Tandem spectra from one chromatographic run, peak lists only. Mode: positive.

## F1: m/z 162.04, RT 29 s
strong (>30%): 73.028 116.072
medium (5-30%): 57.934 58.942 70.065 98.961 99.967 102.943 126.965 127.972 134.073
weak (<5%): 72.931 98.968

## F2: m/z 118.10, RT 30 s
strong (>30%): 58.065 72.936
medium (5-30%): 55.934 57.935 58.950 59.072 71.927 89.939
weak (<5%): 76.934

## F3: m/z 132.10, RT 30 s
strong (>30%): 72.937 90.903
medium (5-30%): 55.934 62.929 71.929 73.937 89.940 90.944 103.951 113.963
weak (<5%): 56.935 61.927

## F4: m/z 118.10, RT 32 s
strong (>30%): 55.934 58.065 71.929 72.937
medium (5-30%): 59.073 59.933 76.926 89.940

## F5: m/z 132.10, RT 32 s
strong (>30%): 72.936 90.903
medium (5-30%): 55.934 62.928 71.929 73.936 89.942 113.961
weak (<5%): 90.940

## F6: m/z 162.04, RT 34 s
strong (>30%): 73.027
medium (5-30%): 57.933 70.065 98.957 99.968 116.067 116.080 126.971
weak (<5%): 72.935 97.969 98.967 102.947 115.936

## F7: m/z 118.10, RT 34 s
strong (>30%): 58.065 71.929 72.937
medium (5-30%): 55.934 57.933 59.072 89.940
weak (<5%): 58.951

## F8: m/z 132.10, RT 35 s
strong (>30%): 72.936 90.903
medium (5-30%): 55.934 62.927 71.929 73.938 89.944 90.938
weak (<5%): 113.959

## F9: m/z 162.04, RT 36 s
strong (>30%): 73.028 116.070
medium (5-30%): 53.938 57.935 58.942 70.063 98.960 99.970 102.942 126.962 143.958 144.063
weak (<5%): 70.938

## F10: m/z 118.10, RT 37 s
strong (>30%): 55.934 58.065 71.928 72.937
medium (5-30%): 57.934 58.945 59.073 76.926 89.940
weak (<5%): 58.956

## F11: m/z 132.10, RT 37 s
strong (>30%): 72.935 90.902
medium (5-30%): 55.934 56.936 62.929 71.930 73.937 89.941 90.938 113.956

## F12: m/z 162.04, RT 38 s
strong (>30%): 73.027 116.070
medium (5-30%): 55.934 57.933 70.061 98.962 99.967 102.930
weak (<5%): 58.942 82.018 143.957

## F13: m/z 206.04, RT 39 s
strong (>30%): 172.946

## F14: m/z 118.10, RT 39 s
strong (>30%): 55.934 58.065 71.928 72.937
medium (5-30%): 57.935 59.073 59.930 76.930 89.940

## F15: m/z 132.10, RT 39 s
strong (>30%): 90.903
medium (5-30%): 55.934 62.928 71.929 72.936 73.936 89.938

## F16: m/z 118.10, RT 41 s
strong (>30%): 55.934 58.065 71.930 72.938
medium (5-30%): 59.073 89.941

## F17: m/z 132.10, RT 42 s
strong (>30%): 72.936 90.903
medium (5-30%): 55.934 62.929 71.929 73.936 89.939 113.959
weak (<5%): 90.941

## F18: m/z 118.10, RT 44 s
strong (>30%): 55.934 58.065 71.929 72.938
medium (5-30%): 57.935 59.073 76.930 89.944 98.959

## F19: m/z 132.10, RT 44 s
strong (>30%): 90.903
medium (5-30%): 55.933 62.928 71.929 72.937 73.937 89.940 90.940

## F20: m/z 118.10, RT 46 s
strong (>30%): 58.065 71.929 72.937
medium (5-30%): 55.934 57.933 58.949 59.073 76.931 89.940

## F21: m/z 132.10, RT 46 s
strong (>30%): 90.902
medium (5-30%): 55.934 62.928 71.929 72.935 73.935
weak (<5%): 73.942

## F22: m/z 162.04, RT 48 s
strong (>30%): 73.028 116.069
medium (5-30%): 57.934 58.941 70.064 98.958 99.972 126.959 131.954 148.965
weak (<5%): 98.963 99.966 126.894 144.071

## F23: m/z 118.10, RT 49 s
strong (>30%): 55.934 58.066 71.930 72.936
medium (5-30%): 57.934 58.942 59.073 89.938 99.966
weak (<5%): 56.942 98.962

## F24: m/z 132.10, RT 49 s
strong (>30%): 72.935 90.902
medium (5-30%): 55.933 62.929 71.928 73.937 89.940 90.939 113.952

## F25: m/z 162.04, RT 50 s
strong (>30%): 73.028 116.071
medium (5-30%): 55.934 57.934 70.062 70.067 74.937 97.966 98.961 99.967 102.943 115.962 116.955 119.935 120.949 126.974 143.957 144.062
weak (<5%): 58.942 84.959

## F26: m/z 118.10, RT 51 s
strong (>30%): 55.934 58.065 72.937
medium (5-30%): 57.937 58.953 59.072 71.929 89.940 99.978

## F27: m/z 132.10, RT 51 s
strong (>30%): 72.933 90.903
medium (5-30%): 55.934 56.937 62.928 71.931 73.937 89.938 113.960
weak (<5%): 103.959 113.971

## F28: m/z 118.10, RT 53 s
strong (>30%): 58.064 58.953 71.928 72.937
medium (5-30%): 55.934 57.934 59.074 82.017 89.940 99.982

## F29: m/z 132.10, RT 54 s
strong (>30%): 72.935 90.903
medium (5-30%): 55.934 56.934 62.928 62.979 71.929 73.935 89.940 90.941 103.957 113.956 114.963

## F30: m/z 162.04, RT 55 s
strong (>30%): 73.028 116.072
medium (5-30%): 57.935 70.063 85.086 98.956 98.968

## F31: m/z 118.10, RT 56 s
strong (>30%): 55.934 58.066 59.072 71.928 72.935
medium (5-30%): 82.013 89.940

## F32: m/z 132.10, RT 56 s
strong (>30%): 55.934 71.929 72.935 73.936 89.940 90.940

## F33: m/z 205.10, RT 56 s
strong (>30%): 90.977

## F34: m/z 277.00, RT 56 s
strong (>30%): 277.095 277.178

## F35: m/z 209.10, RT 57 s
strong (>30%): 209.083

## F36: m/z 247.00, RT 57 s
strong (>30%): 178.954

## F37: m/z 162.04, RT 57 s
strong (>30%): 73.028 116.073
medium (5-30%): 70.066 84.081

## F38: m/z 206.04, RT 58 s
strong (>30%): 90.974

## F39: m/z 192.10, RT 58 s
strong (>30%): 192.084

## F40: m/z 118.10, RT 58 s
strong (>30%): 58.065 72.937 89.938
medium (5-30%): 70.072

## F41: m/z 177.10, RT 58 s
strong (>30%): 108.953

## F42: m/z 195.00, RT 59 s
strong (>30%): 80.946

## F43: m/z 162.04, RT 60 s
strong (>30%): 85.086

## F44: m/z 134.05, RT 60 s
strong (>30%): 71.068

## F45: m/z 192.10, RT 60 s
strong (>30%): 192.046 192.080

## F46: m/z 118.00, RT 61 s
strong (>30%): 58.955

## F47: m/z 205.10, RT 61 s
strong (>30%): 205.059 205.090
medium (5-30%): 205.158

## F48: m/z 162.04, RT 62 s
strong (>30%): 85.082 85.091

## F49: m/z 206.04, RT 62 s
strong (>30%): 146.975

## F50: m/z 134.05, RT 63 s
strong (>30%): 134.014 134.028 134.117

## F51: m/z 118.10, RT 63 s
strong (>30%): 58.064
medium (5-30%): 59.071
weak (<5%): 56.047

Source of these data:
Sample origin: Mus musculus
Acquired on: ABI Sciex 5600 TripleTOF
Run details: material: serum; treatment: PCB126; genotype: wild type; chromatography: Reversed phase; ACQUITY UPLC BEH C18 (100 x 2.1mm,1.7um)
Title: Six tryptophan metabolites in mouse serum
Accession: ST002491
